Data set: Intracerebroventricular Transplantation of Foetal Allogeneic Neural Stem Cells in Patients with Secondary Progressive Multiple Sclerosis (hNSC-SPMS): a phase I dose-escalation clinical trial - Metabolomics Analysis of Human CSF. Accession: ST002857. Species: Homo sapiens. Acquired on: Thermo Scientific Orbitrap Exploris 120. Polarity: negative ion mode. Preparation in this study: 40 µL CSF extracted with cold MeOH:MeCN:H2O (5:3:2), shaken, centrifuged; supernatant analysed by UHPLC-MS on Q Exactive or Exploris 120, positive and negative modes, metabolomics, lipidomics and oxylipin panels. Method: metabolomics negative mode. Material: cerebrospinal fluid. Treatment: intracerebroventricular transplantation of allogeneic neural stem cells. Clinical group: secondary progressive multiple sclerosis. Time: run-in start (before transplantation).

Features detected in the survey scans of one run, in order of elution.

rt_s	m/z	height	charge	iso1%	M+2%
210	201.9061	1.3e5	-	-	-
210	146.9660	7.2e4	-	-	-
211	498.0927	4.2e5	-	-	-
211	299.0265	3.1e5	-	-	-
211	368.2656	2.4e5	-	-	-
211	279.1636	6.7e4	-	-	-
211	932.1309	5.7e5	-	-	-
211	935.1279	9.0e4	-	-	-
211	705.0972	7.2e4	-	-	-
212	956.1514	2.7e5	1	74	71
212	898.1527	1.1e5	-	-	-
212	160.9374	8.9e4	-	-	-
212	373.0452	3.1e5	1	19	-
212	447.0640	1.6e5	1	31	-
212	225.0076	8.0e4	-	-	-
212	824.1454	5.2e5	1	60	47
212	761.1497	4.7e5	1	67	43
212	879.0850	1.5e5	1	76	85
212	113.9890	6.8e4	-	-	-
212	136.8632	3.5e5	-	-	-
213	93.0206	1.4e5	-	-	-
213	283.0315	1.3e5	-	-	-
213	143.9915	6.7e4	-	-	-
213	803.1601	3.5e5	1	68	56
214	733.1650	9.1e4	1	51	55
214	171.8314	7.4e4	-	-	-
214	159.9393	3.9e5	-	-	-
214	948.1995	7.3e4	-	-	-
214	118.9182	2.6e5	-	-	-
214	501.0863	1.2e5	-	-	-
214	160.8693	7.8e4	-	-	-
214	485.2711	7.2e4	-	-	-
215	497.0928	1.3e6	-	-	-
215	341.1740	6.3e5	1	13	41
215	499.0896	5.8e5	-	-	-
215	795.1468	4.2e5	1	65	74
215	669.1208	3.5e5	1	53	37
215	579.0702	1.3e5	1	56	36
215	884.1119	1.1e5	1	68	66
215	822.1663	1.1e5	-	-	-
215	731.0666	9.1e4	-	-	-
215	732.0667	7.2e4	-	-	-
215	857.0928	8.4e5	1	67	81
215	167.0377	4.7e5	-	-	-
215	821.1164	3.2e5	1	64	52
215	759.1705	1.1e5	1	69	48
215	92.9280	2.8e5	-	-	-
215	167.8367	2.5e5	-	-	-
215	968.2238	2.2e5	1	69	54
215	735.1442	3.5e5	1	56	64
215	371.0658	2.0e5	1	30	-
215	142.0203	8.2e4	-	-	-
216	74.9907	8.1e4	-	-	-
216	723.0908	7.9e4	-	-	-
216	872.1093	6.7e4	-	-	-
216	118.9183	5.8e5	-	-	-
216	138.8602	9.0e4	-	-	-
216	136.8632	3.8e5	-	-	-
216	685.1154	7.5e4	-	-	-
217	449.3404	8.9e4	-	-	-
217	137.8919	8.5e4	-	-	-
217	748.1486	7.0e5	1	61	51
217	685.1518	4.8e5	1	63	55
217	803.0865	2.8e5	-	-	-
217	804.0872	2.8e5	1	51	35
218	136.8632	3.9e5	-	-	-
218	505.0513	2.4e5	1	38	-
218	667.1412	2.2e5	-	-	-
218	217.8539	1.9e5	-	-	-
218	668.1415	1.7e5	-	-	-
218	295.2642	1.6e5	-	-	-
218	423.0741	1.5e5	-	-	-
218	82.9542	1.5e5	-	-	-
218	669.1393	1.3e5	1	36	-
218	171.8321	1.1e5	-	-	-
218	523.0622	9.8e4	-	-	-
218	212.8348	8.8e4	-	-	-
218	474.3883	8.3e4	-	-	-
218	806.1348	5.8e5	1	79	52
218	134.8661	4.4e5	-	-	-
218	84.9931	8.8e4	-	-	-
218	198.9316	7.8e4	-	-	-
218	80.0016	6.9e4	-	-	-
218	158.8710	4.1e5	-	-	-
218	861.0737	1.5e5	1	84	-
218	162.8663	1.0e5	-	-	-
218	134.8649	8.3e5	-	-	-
218	118.9183	7.1e5	-	-	-
218	160.8679	2.1e5	-	-	-
219	136.8632	4.9e5	-	-	-
219	92.0216	2.1e5	-	-	-
219	221.8004	1.1e5	-	-	-
219	215.0328	9.4e4	-	-	-
219	367.2153	8.7e4	-	-	-
219	300.0983	7.6e4	-	-	-
219	157.1234	1.3e5	-	-	-
219	366.2219	1.2e5	-	-	-
219	579.0703	8.7e4	-	-	-
219	163.0401	6.8e4	-	-	-
219	672.1185	7.6e5	-	-	-
219	125.8991	5.9e5	-	-	-
219	803.1032	2.9e5	1	78	78
219	425.1854	2.3e5	-	-	-
219	94.9808	1.4e5	-	-	-
219	222.1249	1.0e5	-	-	-
219	127.8973	3.8e5	-	-	-
219	392.3095	1.5e5	-	-	-
220	859.0911	6.4e5	1	56	25
220	857.0929	5.0e5	1	86	-
220	761.1495	4.9e5	-	-	-
220	821.1165	4.3e5	-	-	-
220	732.1174	3.5e5	1	62	-
220	823.1144	3.2e5	-	-	-
220	731.0666	2.2e5	1	75	-
220	653.0884	1.7e5	-	-	-
220	523.0796	1.5e5	-	-	-
220	375.2752	1.4e5	-	-	-
220	112.9550	1.4e5	-	-	-
220	276.0539	1.1e5	-	-	-
220	679.5471	1.1e5	-	-	-
220	824.1452	9.5e5	1	67	48
220	879.0851	4.9e5	1	82	86
220	443.2422	3.4e5	-	-	-
220	731.1205	2.2e5	-	-	-
220	500.0900	2.1e5	-	-	-
220	755.0998	1.7e5	-	-	-
220	599.0596	1.5e5	-	-	-
220	883.0823	1.5e5	-	-	-
220	573.1272	2.5e5	-	-	-
220	753.1031	2.0e5	-	-	-
221	521.0826	4.4e5	1	34	-
221	167.0436	4.0e5	-	-	-
221	156.9446	3.5e5	-	-	-
221	226.0654	3.5e5	-	-	-
221	576.1614	2.0e5	-	-	-
221	445.2393	1.7e5	-	-	-
221	581.1039	1.7e5	-	-	-
221	275.0544	1.2e6	-	-	-
221	226.0616	5.5e5	-	-	-
221	118.9328	5.2e5	-	-	-
221	115.0037	4.4e5	-	-	-
221	846.2030	2.3e5	-	-	-
221	169.8337	2.2e5	-	-	-
221	721.1469	2.0e5	-	-	-
221	407.2653	1.9e5	-	-	-
221	300.0436	1.8e5	-	-	-
221	211.0464	1.7e5	-	-	-
221	151.0064	9.7e5	-	-	-
221	226.0248	9.1e5	-	-	-
221	136.8917	6.7e5	-	-	-
221	168.0411	5.6e5	-	-	-
221	464.1125	5.0e5	-	-	-
221	371.0661	1.7e5	-	-	-
221	151.0135	1.4e5	-	-	-
221	243.0533	9.5e5	-	-	-
221	467.2866	9.0e5	1	21	-
221	572.1301	6.9e5	-	-	-
221	800.1968	6.2e5	1	63	40
221	596.1747	4.7e5	1	33	-
221	315.0579	4.6e5	-	-	-
221	227.0587	4.1e5	-	-	-
221	173.0251	3.9e5	-	-	-
221	247.0439	3.8e5	-	-	-
221	587.3392	2.8e5	-	-	-
221	169.0344	2.2e5	-	-	-
221	781.0940	2.2e5	-	-	-
222	298.0463	1.2e6	-	-	-
222	579.1610	1.2e6	1	39	30
222	299.0988	1.1e6	-	-	-
222	159.9393	7.1e5	-	-	-
222	321.0628	5.4e5	-	-	-
222	365.1640	5.2e5	-	-	-
222	92.0216	5.0e5	-	-	-
222	447.0640	5.0e5	1	37	-
222	299.0809	4.2e5	-	-	-
222	419.1515	4.0e5	-	-	-
222	317.0723	3.8e5	-	-	-
222	135.8948	3.5e5	-	-	-
222	74.9900	3.0e5	-	-	-
222	227.0218	2.7e5	-	-	-
222	465.1099	2.5e5	-	-	-
222	371.1382	2.0e5	-	-	-
222	746.1182	1.9e5	-	-	-
222	433.0663	1.8e5	-	-	-
222	112.9993	1.4e5	-	-	-
222	285.0654	1.4e5	-	-	-
222	137.8918	1.1e5	-	-	-
222	299.0264	7.0e5	-	-	-
222	74.9908	6.2e5	-	-	-
222	389.0941	3.6e5	-	-	-
222	160.0378	2.4e5	-	-	-
222	523.0797	2.3e5	-	-	-
222	114.9493	2.3e5	-	-	-
222	337.2362	1.5e5	-	-	-
222	241.0392	1.0e6	-	-	-
222	373.0451	7.9e5	1	24	-
222	277.0514	7.3e5	-	-	-
222	512.3619	2.8e5	-	-	-
222	421.1485	2.4e5	-	-	-
222	537.1508	1.9e5	-	-	-
